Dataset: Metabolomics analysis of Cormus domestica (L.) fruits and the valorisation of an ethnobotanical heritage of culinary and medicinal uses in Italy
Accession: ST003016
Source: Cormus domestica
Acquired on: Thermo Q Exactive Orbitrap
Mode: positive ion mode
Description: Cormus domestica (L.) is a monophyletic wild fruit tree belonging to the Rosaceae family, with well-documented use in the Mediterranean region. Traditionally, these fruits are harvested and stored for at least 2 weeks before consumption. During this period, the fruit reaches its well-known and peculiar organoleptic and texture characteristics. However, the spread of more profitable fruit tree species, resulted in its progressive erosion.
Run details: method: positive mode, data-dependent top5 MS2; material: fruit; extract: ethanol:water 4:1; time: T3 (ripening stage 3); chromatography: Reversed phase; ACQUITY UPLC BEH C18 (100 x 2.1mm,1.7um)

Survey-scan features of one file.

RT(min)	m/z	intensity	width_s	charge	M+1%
5.70	182.0234	5.1e5	210	-	-
5.71	213.1457	3.2e6	6	1	9
5.71	493.2251	1.3e6	3	-	-
5.71	315.6871	1.1e6	3	-	-
5.71	173.1534	1.1e6	4	-	-
5.71	257.1720	9.3e5	4	-	-
5.71	471.2430	6.1e5	3	-	-
5.72	415.1935	5.9e6	3	1	20
5.72	292.2269	4.1e6	3	-	-
5.72	231.1588	2.7e6	3	-	-
5.72	318.1647	9.4e5	3	-	-
5.72	279.1567	9.3e5	11	-	-
5.72	410.2381	7.7e5	3	-	-
5.72	467.1519	5.6e5	3	-	-
5.74	134.9963	5.4e6	5	-	-
5.74	371.1673	2.7e6	8	1	19
5.74	341.1932	8.3e5	3	-	-
5.74	385.1830	7.9e5	23	-	-
5.74	305.1357	6.4e5	5	-	-
5.74	636.4308	6.3e5	3	-	-
5.75	249.1095	3.2e6	4	1	14
5.75	227.1275	2.5e6	5	-	-
5.75	419.0945	1.6e6	6	1	20
5.75	147.0438	1.3e6	5	-	-
5.75	131.0337	1.1e6	6	-	-
5.75	414.1391	7.9e5	5	-	-
5.75	435.0917	7.7e5	5	-	-
5.75	272.1854	7.3e5	5	-	-
5.75	457.0737	6.6e5	4	-	-
5.75	215.0549	6.1e5	4	-	-
5.75	244.1541	5.8e5	4	-	-
5.75	313.1255	5.3e5	7	-	-
5.75	366.2126	5.3e5	6	-	-
5.76	173.9847	2.8e6	9	-	-
5.76	318.2273	2.4e6	7	1	16
5.76	267.1201	2.2e6	6	-	-
5.76	373.3170	1.3e6	3	-	-
5.76	342.2637	9.5e5	5	-	-
5.76	179.0703	8.3e5	7	-	-
5.76	297.1675	7.6e5	9	-	-
5.76	290.1960	6.5e5	6	-	-
5.76	291.1200	6.0e5	12	-	-
5.76	262.1648	5.5e5	4	-	-
5.78	360.2555	5.4e6	4	2	43
5.78	155.1064	4.0e6	6	1	10
5.78	127.1116	3.9e6	4	-	-
5.78	262.2011	3.5e6	4	-	-
5.78	99.0803	2.6e6	4	-	-
5.78	187.1327	2.2e6	5	-	-
5.78	545.1989	2.0e6	3	-	-
5.78	173.1170	1.6e6	5	-	-
5.78	697.5218	1.6e6	4	-	-
5.78	197.0780	1.4e6	9	-	-
5.78	345.1694	9.0e5	3	-	-
5.78	255.0990	8.4e5	4	-	-
5.78	283.1150	6.2e5	5	-	-
5.78	215.0700	6.0e5	7	-	-
5.78	234.1698	5.4e5	3	-	-
5.79	431.1674	6.1e5	4	-	-
5.79	627.2408	5.1e5	3	-	-
5.80	163.0751	4.7e6	3	-	-
5.80	153.1272	3.7e6	5	-	-
5.80	131.0490	2.9e6	3	-	-
5.80	401.2142	2.6e6	3	-	-
5.80	517.2252	2.5e6	5	1	25
5.80	323.1463	2.3e6	6	1	18
5.80	397.1254	2.2e6	3	-	-
5.80	143.0337	1.3e6	13	-	-
5.80	350.2175	9.7e5	5	-	-
5.80	241.1042	9.0e5	4	-	-
5.80	379.2323	7.7e5	3	-	-
5.80	318.1908	7.5e5	5	-	-
5.80	346.2221	6.8e5	5	-	-
5.80	371.1467	5.7e5	4	-	-
5.82	512.2699	1.1e6	4	-	-
5.82	228.1592	7.8e5	6	-	-
5.83	233.1145	2.1e6	6	1	13
5.83	211.1329	1.7e6	7	-	-
5.83	417.1177	1.7e6	3	-	-
5.83	267.1566	1.2e6	5	-	-
5.83	128.9795	1.1e6	137	-	-
5.83	208.1905	9.4e5	9	-	-
5.83	171.9789	9.2e5	265	-	-
5.83	181.0286	8.2e5	208	-	-
5.83	193.1223	7.7e5	7	-	-
5.83	256.1904	7.5e5	5	-	-
5.83	243.1226	7.1e5	5	-	-
5.83	311.1829	5.3e5	6	-	-
5.83	409.1829	5.3e5	5	-	-
5.85	253.1044	4.6e6	4	1	13
5.85	273.1670	4.3e6	9	1	14
5.85	251.1851	1.1e6	10	-	-
5.85	276.1804	1.0e6	4	-	-
5.85	309.1671	9.7e5	4	-	-
5.85	248.1490	6.8e5	4	-	-
5.85	180.1592	5.0e5	8	-	-
5.86	313.1620	5.6e6	3	1	15
5.86	163.1327	5.5e6	8	1	8
5.86	281.1722	2.7e6	3	-	-
5.86	237.1458	1.2e6	4	-	-
5.86	107.0702	1.2e6	11	-	-
5.86	299.1829	5.3e5	5	-	-
5.87	471.0895	3.3e6	4	-	-
5.87	177.0544	1.3e6	3	-	-
5.87	337.7000	9.5e5	3	-	-
5.87	340.1778	8.7e5	3	-	-
5.87	238.1411	6.1e5	3	-	-
5.89	449.1068	3.0e6	4	-	-
5.89	216.1593	2.4e6	4	-	-
5.89	143.0336	1.3e6	7	-	-
5.89	137.1323	8.4e5	10	-	-
5.89	101.0960	7.7e5	69	-	-
5.89	131.0338	7.0e5	3	-	-
5.90	611.4852	4.9e6	4	1	36
5.90	583.4540	3.1e6	3	1	37
5.90	294.7086	2.8e6	3	-	-
5.90	310.6768	2.5e6	3	-	-
5.90	314.6739	1.9e6	3	-	-
5.90	604.3830	1.6e6	4	1	35
5.90	162.9915	1.3e6	9	-	-
5.90	207.0987	1.2e6	8	-	-
5.90	265.1045	8.7e5	14	-	-
5.90	310.1715	5.8e5	6	-	-
5.90	316.1747	5.1e5	4	-	-
5.91	289.0705	1.6e6	4	-	-
5.91	332.2582	1.5e6	3	-	-
5.91	427.1571	7.9e5	3	-	-
5.93	295.1515	6.4e6	3	1	16
5.93	318.2273	1.2e6	5	-	-
5.93	277.1409	1.2e6	6	-	-
5.93	461.8563	1.1e6	3	2	77
5.93	225.1484	7.3e5	4	-	-
5.94	275.0912	5.7e6	3	1	15
5.94	257.1356	3.0e6	7	1	13
5.94	459.1258	2.9e6	3	1	26
5.94	289.1644	2.4e6	4	-	-
5.94	299.1476	1.7e6	4	-	-
5.94	183.0779	1.3e6	6	-	-
5.94	225.1095	1.3e6	5	-	-
5.94	262.2011	1.0e6	3	-	-
5.94	149.0960	8.7e5	5	-	-
5.94	135.0802	8.4e5	5	-	-
5.95	172.2058	5.7e6	6	1	12
5.95	321.1307	4.0e6	4	1	18
5.95	169.1222	3.9e6	11	-	-
5.95	151.1116	3.5e6	21	1	12
5.95	473.1991	1.6e6	3	-	-
5.95	191.1039	1.1e6	8	-	-
5.95	307.1514	8.8e5	24	-	-
5.95	205.0604	8.6e5	6	-	-
5.95	472.8475	7.4e5	4	-	-
5.95	353.1933	7.3e5	5	-	-
5.95	487.2145	6.8e5	3	-	-
5.97	107.0854	4.4e6	32	1	8
5.97	129.1272	2.2e6	4	-	-
5.97	111.1167	2.2e6	4	-	-
5.97	161.0959	1.4e6	7	-	-
5.97	162.9914	1.2e6	9	-	-
5.97	352.2326	8.4e5	4	-	-
5.97	309.1906	7.0e5	3	-	-
5.97	147.1378	5.8e5	3	-	-
5.97	246.2062	5.7e5	7	-	-
5.97	347.1463	5.2e5	3	-	-
5.98	309.1671	1.7e6	5	-	-
5.98	297.1308	1.3e6	11	-	-
5.98	463.2146	1.2e6	4	-	-
5.98	261.1095	1.1e6	3	-	-
5.98	179.1067	9.8e5	33	-	-
5.98	284.1853	6.2e5	3	-	-
6.01	242.2839	3.1e6	4	1	20
6.01	253.1408	3.0e6	11	1	13
6.01	173.9847	2.9e6	12	-	-
6.01	595.1654	2.3e6	3	-	-
6.01	617.1473	1.9e6	3	-	-
6.01	193.1310	1.9e6	4	-	-
6.01	140.0680	1.2e6	21	-	-
6.01	276.2168	7.3e5	4	-	-
6.02	323.1463	3.4e6	4	1	15
6.02	353.1568	2.6e6	4	1	17
6.02	213.1595	2.4e6	3	-	-
6.02	143.0336	1.2e6	8	-	-
6.02	318.1909	9.5e5	4	-	-
6.02	346.2221	8.6e5	3	-	-
6.02	149.0232	7.9e5	7	-	-
6.02	395.2037	7.9e5	7	-	-
6.02	449.1075	7.4e5	3	-	-
6.02	489.2303	7.2e5	4	-	-
6.02	217.0468	6.2e5	3	-	-
6.03	340.2593	4.0e6	3	2	38
6.03	351.2502	1.9e6	3	-	-
6.03	275.0493	1.2e6	3	-	-
6.03	441.1730	6.9e5	3	-	-
6.03	415.1936	5.5e5	6	-	-
6.05	317.0653	4.0e6	7	1	19
6.05	397.1831	2.3e6	5	1	18
6.05	345.1518	1.1e6	4	-	-
6.05	345.1883	5.5e5	11	-	-
6.05	320.2067	5.4e5	5	-	-
6.06	427.7885	1.9e6	3	2	58
6.06	810.6060	9.8e5	3	1	51
6.06	832.5879	8.4e5	3	-	-
6.08	227.1276	2.6e6	4	-	-
6.08	355.1725	2.5e6	4	-	-
6.08	429.1729	9.2e5	4	-	-
6.08	233.1145	9.1e5	6	-	-
6.08	348.2566	6.3e5	3	-	-
6.08	749.5143	4.9e5	3	-	-
6.09	129.1272	5.8e6	4	-	-
6.09	311.1464	3.8e6	4	-	-
6.09	153.1272	3.5e6	5	1	10
6.09	147.1378	2.3e6	4	-	-
6.09	393.1426	2.1e6	4	-	-
6.09	353.1932	1.5e6	5	-	-
6.09	397.2194	1.4e6	3	-	-
6.09	343.1727	1.2e6	6	-	-
6.09	334.2222	7.6e5	4	-	-
6.09	306.1910	5.7e5	3	-	-
6.09	213.1847	5.1e5	3	-	-
6.10	487.2146	6.5e6	3	1	24
6.10	260.1855	5.5e6	4	-	-
6.10	177.0883	3.7e6	3	-	-
6.10	115.0752	3.2e6	5	-	-
6.10	326.2171	2.6e6	4	-	-
6.10	309.1906	2.5e6	4	-	-
6.10	281.1722	2.3e6	4	-	-
6.10	347.1464	1.6e6	4	-	-
6.10	332.0650	1.3e6	6	2	28
6.10	162.9914	9.9e5	3	-	-
6.10	482.2593	9.5e5	3	-	-
6.10	334.2738	7.0e5	10	-	-
6.10	163.1115	5.0e5	6	-	-
6.12	487.1937	2.6e6	3	-	-
6.12	97.0647	2.1e6	5	-	-
6.12	381.1881	1.9e6	8	1	22
6.12	218.2112	1.8e6	3	-	-
6.12	137.0959	1.8e6	6	-	-
6.12	115.0388	1.6e6	37	-	-
6.12	197.1145	5.3e5	6	-	-
6.12	165.0908	5.0e5	40	-	-
6.13	399.1987	2.6e6	6	1	21
6.13	401.2144	1.8e6	6	-	-
6.13	481.1589	1.4e6	3	-	-
6.13	403.1935	9.1e5	13	-	-
6.13	384.2042	8.6e5	2	-	-
6.13	443.2249	5.3e5	13	-	-
6.14	276.1804	2.2e6	4	-	-
6.14	248.1490	1.5e6	4	-	-
6.14	369.1882	1.3e6	11	1	15
6.16	357.1881	2.6e6	6	1	16
6.16	385.1830	9.9e5	15	-	-
6.16	137.1323	9.8e5	5	-	-
6.16	540.3804	9.4e5	3	-	-
6.17	162.9914	1.3e6	4	-	-
6.17	463.1231	7.2e5	3	-	-
6.17	348.2378	5.1e5	11	-	-
6.18	129.0908	2.7e6	4	-	-
6.18	325.1619	2.3e6	11	1	18
6.20	403.2299	3.3e6	4	-	-
6.20	267.1201	2.5e6	6	1	13
6.20	387.1987	1.3e6	5	-	-
6.20	381.2479	1.3e6	4	-	-
6.20	297.1672	1.0e6	11	-	-
6.20	397.2194	9.7e5	4	-	-
6.20	329.1933	8.9e5	5	-	-
6.20	205.0832	8.2e5	5	-	-
6.20	201.1847	7.8e5	2	-	-
6.20	393.1880	6.5e5	7	-	-
6.21	195.1378	5.6e6	5	1	14
6.21	258.2062	3.8e6	4	1	15
6.21	213.1484	3.3e6	5	1	14
6.21	230.1748	2.5e6	4	-	-
6.21	167.1065	2.1e6	9	-	-
6.21	162.9915	1.2e6	10	-	-
6.21	493.1336	1.0e6	5	-	-
6.21	231.1589	5.4e5	4	-	-
6.21	515.1157	5.4e5	3	-	-
6.22	257.1356	5.2e6	4	1	11
6.22	311.1463	5.1e6	5	1	14
6.22	253.1407	3.0e6	9	1	12
6.22	323.1463	2.4e6	5	-	-
6.22	279.1566	1.8e6	10	1	13
6.22	334.2221	1.2e6	6	-	-
6.22	117.0908	1.2e6	4	-	-
6.22	280.2117	1.0e6	4	-	-
6.22	252.1803	9.7e5	3	-	-
6.22	145.0857	9.2e5	4	-	-
6.22	318.1909	8.5e5	3	-	-
6.22	346.2221	6.9e5	4	-	-
6.24	217.1432	2.3e6	5	-	-
6.24	191.1428	2.2e6	12	1	18
6.24	143.0337	1.2e6	10	-	-
6.24	269.1358	1.1e6	5	-	-
6.24	349.1257	1.1e6	3	-	-
6.24	283.1877	1.1e6	5	-	-
6.24	203.1275	1.0e6	5	-	-
6.24	295.1879	7.8e5	3	-	-
6.24	206.1385	7.3e5	4	-	-
6.24	189.1120	6.0e5	4	-	-
6.24	306.1909	5.4e5	3	-	-
6.25	134.9963	5.6e6	33	-	-
6.25	287.1464	4.2e6	4	-	-
6.25	173.9847	3.2e6	15	-	-
6.25	441.3432	3.1e6	3	1	23
6.25	229.1407	2.3e6	5	-	-
6.25	126.9813	2.2e6	269	-	-
6.25	90.9765	1.4e6	42	-	-
6.25	207.1589	7.3e5	6	-	-
6.25	251.0889	5.0e5	3	-	-
6.27	169.0858	3.1e6	6	1	11
6.27	227.1278	1.9e6	8	-	-
6.27	337.1619	1.6e6	5	-	-
6.27	277.1409	8.9e5	6	-	-
6.27	163.0388	6.6e5	6	-	-
6.27	217.0470	6.2e5	6	-	-
6.28	396.8013	6.3e6	3	2	50
6.28	407.7922	3.9e6	2	-	-
6.28	249.1096	3.2e6	4	-	-
6.28	251.1251	2.6e6	10	1	13
6.28	135.1166	2.4e6	5	-	-
6.28	350.2173	2.0e6	3	-	-
6.28	487.2147	1.8e6	3	-	-
6.28	171.1377	1.4e6	4	-	-
6.28	417.1730	1.3e6	3	-	-
6.28	115.0388	1.3e6	17	-	-
6.28	356.2541	9.0e5	2	-	-
6.28	130.1225	5.8e5	9	-	-
6.28	377.1805	5.7e5	3	-	-
6.28	249.1460	5.3e5	4	-	-
6.29	306.2426	3.7e6	3	-	-
6.29	217.1795	5.4e5	6	-	-
6.31	241.1042	9.4e5	5	-	-
6.31	211.1690	5.7e5	3	-	-
6.32	368.2191	6.1e6	4	2	35
6.32	696.5379	4.6e6	4	1	44
6.32	373.2139	4.2e6	4	2	35
6.32	77.9417	3.3e6	4	-	-
6.32	366.7138	2.4e6	4	-	-
6.32	370.7165	2.4e6	4	-	-
6.32	85.0636	2.3e6	4	-	-
6.32	114.0913	2.2e6	4	-	-
6.32	396.2350	2.2e6	5	2	51
6.32	369.2165	2.2e6	3	-	-
6.32	769.4806	1.5e6	4	1	41
6.32	75.6118	1.5e6	3	-	-
6.32	375.2412	1.3e6	3	-	-
6.32	763.4638	1.1e6	3	-	-
6.32	350.2691	9.3e5	4	-	-
6.33	77.9427	4.8e6	2	-	-
6.33	235.0939	4.2e6	4	-	-
6.33	159.1167	3.7e6	6	1	14
6.33	717.4667	3.4e6	4	1	40
6.33	213.1120	3.3e6	4	-	-
6.33	75.4989	2.6e6	4	-	-
6.33	393.2261	2.3e6	4	2	36
6.33	79.0752	1.8e6	6	-	-
6.33	382.7283	1.7e6	3	2	39
6.33	78.0542	1.7e6	4	-	-
6.33	78.0528	1.1e6	4	-	-
6.33	385.2371	6.8e5	3	-	-
6.35	325.2272	5.4e6	3	1	24
6.35	724.5694	3.1e6	5	1	46
6.35	177.1272	3.1e6	7	1	14
6.35	217.1197	2.1e6	6	-	-
6.35	332.2584	1.6e6	3	-	-
6.35	230.1385	1.6e6	4	-	-
6.35	143.0336	1.1e6	5	-	-
6.37	441.1728	4.5e6	2	-	-
6.37	311.1462	3.3e6	5	-	-
6.37	436.2174	2.5e6	4	-	-
6.37	401.1798	7.1e5	3	-	-
6.37	306.1910	6.3e5	4	-	-
6.37	223.1689	5.9e5	4	-	-
6.37	133.0646	5.0e5	8	-	-
6.39	295.1514	6.2e6	4	1	16
6.39	134.9963	5.6e6	7	-	-
6.39	281.1722	2.0e6	4	-	-
6.39	211.1329	1.8e6	5	-	-
6.39	233.1145	1.5e6	3	-	-
6.39	337.1619	1.2e6	7	-	-
6.39	162.9914	1.1e6	5	-	-
6.39	318.2272	8.9e5	6	-	-
6.39	383.1680	8.4e5	11	-	-
6.39	192.1745	5.9e5	5	-	-
6.39	256.1905	4.8e5	3	-	-
6.40	325.1620	1.2e6	15	1	22
6.40	200.0738	5.2e5	3	-	-
6.40	305.1358	4.9e5	19	-	-
6.41	141.9584	2.7e6	18	-	-
6.41	209.0781	1.9e6	7	-	-
6.41	244.2269	9.0e5	9	-	-
6.41	341.1376	5.6e5	3	-	-
6.43	209.1144	3.9e6	4	1	11
6.43	281.1358	2.0e6	5	-	-
6.43	397.1829	1.0e6	13	-	-
6.43	241.1433	7.1e5	11	-	-
6.43	155.1428	6.7e5	4	-	-
6.43	201.1483	6.2e5	5	-	-
6.43	276.1804	5.1e5	7	-	-
6.44	130.1589	6.1e6	15	-	-
6.44	134.9963	5.7e6	11	-	-
